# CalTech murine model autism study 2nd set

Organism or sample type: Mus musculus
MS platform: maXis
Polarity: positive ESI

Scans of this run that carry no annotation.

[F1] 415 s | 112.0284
- ++++ [50-100%]: 112.029
- +++ [15-50%]: 84.015, 93.021, 99.020
- ++ [4-15%]: 79.016, 81.008, 88.022, 97.022, 106.031, 107.015

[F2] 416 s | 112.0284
- ++++ [50-100%]: 112.028
- +++ [15-50%]: 84.015, 93.021
- ++ [4-15%]: 88.005, 88.022, 99.021
- + [0-4%]: 75.040, 90.017, 96.014, 108.021

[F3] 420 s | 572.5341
- ++++ [50-100%]: 526.508
- +++ [15-50%]: 527.014, 547.022
- ++ [4-15%]: 131.011, 277.081, 422.939, 453.120, 455.983, 526.748, 527.975

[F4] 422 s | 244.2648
- ++++ [50-100%]: 244.266
- +++ [15-50%]: 149.017, 175.038
- ++ [4-15%]: 115.035, 131.003, 158.013, 161.012, 161.037, 188.076, 190.981

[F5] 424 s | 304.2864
- ++++ [50-100%]: 304.289
- +++ [15-50%]: 256.269
- ++ [4-15%]: 104.070, 119.085, 123.076, 131.000, 156.990, 191.018, 240.950, 259.028

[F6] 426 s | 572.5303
- ++++ [50-100%]: 526.502
- +++ [15-50%]: 131.000, 375.074, 507.495, 527.014
- ++ [4-15%]: 151.002, 377.669, 386.472, 422.050, 553.027

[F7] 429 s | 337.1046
- ++++ [50-100%]: 337.109
- ++ [4-15%]: 184.932, 189.996, 190.847, 220.977, 235.961, 312.856, 315.129, 335.184, 335.221

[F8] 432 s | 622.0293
- ++++ [50-100%]: 622.030
- ++ [4-15%]: 247.927, 287.948, 289.941, 331.956, 393.970, 540.013, 558.023, 619.401, 620.406

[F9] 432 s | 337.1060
- ++++ [50-100%]: 337.103
- ++ [4-15%]: 123.045, 175.147, 185.022, 193.063, 195.023, 255.014, 260.983, 299.040, 335.219

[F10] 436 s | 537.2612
- ++++ [50-100%]: 119.086, 123.055, 415.210
- +++ [15-50%]: 416.218
- ++ [4-15%]: 107.084, 124.058, 135.083, 136.087, 281.140, 370.962

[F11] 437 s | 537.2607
- ++++ [50-100%]: 119.086, 123.055
- +++ [15-50%]: 415.210
- ++ [4-15%]: 91.052, 120.093, 135.078, 281.133, 416.217, 437.202, 537.264

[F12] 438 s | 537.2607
- ++++ [50-100%]: 119.084, 123.056, 415.206
- +++ [15-50%]: 135.080, 395.961
- ++ [4-15%]: 168.988, 281.136, 416.428, 437.194, 449.410
